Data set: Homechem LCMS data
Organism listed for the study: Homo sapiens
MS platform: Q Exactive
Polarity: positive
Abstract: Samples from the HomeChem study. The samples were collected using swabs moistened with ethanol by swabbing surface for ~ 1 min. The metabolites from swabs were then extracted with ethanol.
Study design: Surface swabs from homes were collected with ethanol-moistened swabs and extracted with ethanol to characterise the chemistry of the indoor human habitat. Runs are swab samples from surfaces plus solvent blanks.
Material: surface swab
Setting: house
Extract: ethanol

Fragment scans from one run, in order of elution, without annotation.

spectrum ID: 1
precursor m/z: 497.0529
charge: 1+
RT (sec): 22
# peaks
[154.9417,6]
[170.9962,9]
[172.9530,8]
[189.0070,7]
[196.9524,21]
[214.9635,46]
[226.9642,11]
[232.9741,6]
[237.0282,6]
[244.9660,16]
[256.9678,8]
[274.9736,14]
[316.9864,100]
[334.9956,79]
$$$$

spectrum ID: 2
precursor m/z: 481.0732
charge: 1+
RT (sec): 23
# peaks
[143.0185,5]
[173.0300,5]
[180.9746,5]
[185.0295,5]
[198.9863,30]
[203.0391,10]
[224.9912,5]
[228.9876,14]
[240.9892,5]
[258.9974,12]
[282.9963,10]
[301.0079,100]
[319.0178,44]
[476.1768,4]
$$$$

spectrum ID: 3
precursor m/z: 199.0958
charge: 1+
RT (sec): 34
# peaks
[93.0697,24]
[95.0490,34]
[99.0440,33]
[109.0646,18]
[111.0802,27]
[121.0648,17]
[135.0801,65]
[135.0914,19]
[139.0752,59]
[153.0905,21]
[163.0750,30]
[181.0853,64]
[181.1336,21]
[199.0941,100]
$$$$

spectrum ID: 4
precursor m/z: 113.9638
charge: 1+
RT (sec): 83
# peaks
[90.9477,100]
[108.9583,21]
[113.9637,39]
$$$$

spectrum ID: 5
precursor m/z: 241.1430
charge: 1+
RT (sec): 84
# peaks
[95.0492,8]
[95.0856,7]
[99.0442,13]
[109.0648,9]
[123.0804,9]
[139.0751,6]
[167.0694,7]
[181.0864,9]
[183.1016,6]
[199.0051,8]
[205.1217,5]
[223.0946,13]
[223.1326,9]
[241.1411,100]
$$$$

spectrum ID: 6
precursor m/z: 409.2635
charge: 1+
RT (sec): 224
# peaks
[85.0649,64]
[95.0491,67]
[95.0855,52]
[97.0648,64]
[99.0440,86]
[107.0854,81]
[109.0648,77]
[111.0806,50]
[119.0854,51]
[123.0803,73]
[125.0960,100]
[135.0803,63]
[167.0700,98]
[335.1815,61]
$$$$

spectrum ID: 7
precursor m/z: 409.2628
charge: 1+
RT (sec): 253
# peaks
[93.0699,10]
[95.0855,10]
[99.0441,18]
[107.0856,13]
[109.0647,16]
[111.0804,10]
[119.0855,10]
[123.0803,14]
[125.0962,17]
[135.0804,11]
[137.0961,10]
[149.0962,10]
[335.2195,12]
[409.2567,100]
$$$$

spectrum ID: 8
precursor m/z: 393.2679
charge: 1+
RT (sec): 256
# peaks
[81.0700,39]
[93.0699,53]
[95.0492,40]
[99.0440,57]
[107.0855,58]
[109.0647,54]
[121.1012,52]
[123.0804,56]
[125.0960,68]
[127.1116,52]
[149.0962,45]
[163.1117,44]
[349.2350,38]
[393.2642,100]
$$$$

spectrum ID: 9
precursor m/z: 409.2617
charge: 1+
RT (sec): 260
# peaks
[81.0700,15]
[83.0492,20]
[85.0649,19]
[93.0699,20]
[99.0439,21]
[107.0855,24]
[109.0648,16]
[119.0856,15]
[123.0805,19]
[125.0959,24]
[127.1116,19]
[135.0800,14]
[205.1224,16]
[409.2566,100]
$$$$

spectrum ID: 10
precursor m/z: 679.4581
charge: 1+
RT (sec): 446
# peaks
[81.0700,100]
[93.0702,50]
[95.0488,46]
[95.0854,90]
[105.0697,45]
[107.0852,69]
[109.1009,78]
[119.0857,63]
[121.1012,72]
[125.0961,52]
[147.1174,54]
[151.1112,45]
[227.1273,65]
[626.4517,50]
$$$$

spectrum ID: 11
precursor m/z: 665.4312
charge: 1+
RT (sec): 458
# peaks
[81.0700,8]
[83.0856,8]
[93.0698,6]
[95.0855,11]
[107.0855,11]
[109.1013,10]
[111.0806,6]
[119.0856,6]
[121.0260,5]
[145.1005,6]
[409.2571,15]
[477.3365,7]
[540.6556,6]
[665.4381,100]
$$$$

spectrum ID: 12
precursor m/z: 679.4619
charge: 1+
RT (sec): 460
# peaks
[81.0700,8]
[91.0538,6]
[93.0699,9]
[95.0854,11]
[105.0697,6]
[107.0852,13]
[109.1010,14]
[119.0854,7]
[121.1009,10]
[125.0955,7]
[133.1013,7]
[137.1328,7]
[184.0731,13]
[679.4622,100]
$$$$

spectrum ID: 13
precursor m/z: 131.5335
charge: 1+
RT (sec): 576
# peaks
[88.0043,100]
[97.0095,61]
[111.0202,5]
[115.9640,35]
[116.9717,7]
$$$$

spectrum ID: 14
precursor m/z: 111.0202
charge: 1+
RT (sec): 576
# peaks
[88.0043,100]
[97.0095,66]
[106.0150,4]
$$$$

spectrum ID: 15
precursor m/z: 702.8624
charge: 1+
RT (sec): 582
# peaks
[90.9766,52]
[158.9640,64]
[226.9513,100]
[294.9384,4]
[362.9260,15]
[430.9118,4]
$$$$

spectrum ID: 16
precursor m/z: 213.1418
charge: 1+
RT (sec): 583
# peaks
[83.0855,2]
[113.0161,2]
[121.9565,2]
[129.0477,23]
[131.0271,6]
[145.0427,35]
[147.0221,3]
[148.9781,2]
[162.9926,3]
[171.1946,1]
[179.0993,7]
[195.1312,22]
[197.1100,11]
[213.1416,100]
$$$$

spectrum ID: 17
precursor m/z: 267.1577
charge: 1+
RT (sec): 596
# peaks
[84.9597,8]
[189.1269,6]
[192.9103,16]
[209.1181,10]
[210.9210,8]
[220.9049,6]
[226.8770,5]
[249.1477,8]
[267.1562,100]
$$$$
